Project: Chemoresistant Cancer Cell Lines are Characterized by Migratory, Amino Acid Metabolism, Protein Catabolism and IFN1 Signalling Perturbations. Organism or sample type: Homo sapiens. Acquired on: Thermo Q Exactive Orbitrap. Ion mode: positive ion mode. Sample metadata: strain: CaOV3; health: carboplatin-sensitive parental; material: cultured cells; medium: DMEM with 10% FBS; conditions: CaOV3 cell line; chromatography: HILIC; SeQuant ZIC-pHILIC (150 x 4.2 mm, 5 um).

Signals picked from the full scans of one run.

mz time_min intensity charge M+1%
270.8945 14.58 1.0e7 - -
156.0769 14.61 1.1e8 1 7
244.0793 14.64 1.2e7 1 11
120.0657 14.67 9.5e7 1 5
164.0296 14.69 2.7e7 1 5
90.0552 14.70 3.9e7 1 4
221.9882 14.72 8.6e6 - -
252.0778 14.72 7.7e6 1 12
146.0926 14.73 3.4e7 1 7
234.0772 14.76 1.7e7 - -
228.0373 14.78 7.3e6 - -
184.0601 14.81 7.9e6 - -
374.0368 14.82 1.5e7 1 14
367.1395 14.82 7.2e6 - -
184.0735 14.84 9.0e8 1 6
308.0911 14.84 4.5e7 1 13
330.0730 14.84 2.8e7 1 11
352.0550 14.84 1.4e7 - -
206.0554 14.88 3.6e8 1 6
386.1187 14.88 3.6e7 1 14
246.8679 14.90 8.3e6 - -
244.8709 14.95 1.1e7 - -
203.0529 14.98 1.9e8 1 7
378.9255 14.98 9.8e6 - -
376.9282 14.98 9.8e6 - -
475.3258 14.99 2.3e7 - -
320.9668 14.99 1.2e7 1 11
249.1574 14.99 9.6e6 - -
318.9699 15.01 1.9e7 - -
381.1033 15.01 7.4e6 1 19
198.0375 15.02 1.9e7 1 8
147.0766 15.10 5.0e8 1 6
169.0586 15.10 2.3e8 1 5
151.0479 15.10 1.3e7 1 7
130.0501 15.11 1.8e8 1 6
191.0405 15.11 7.7e7 1 6
306.9576 15.11 1.2e7 1 6
270.9809 15.11 8.3e6 - -
213.0224 15.11 8.2e6 - -
146.1178 15.11 7.4e6 1 19
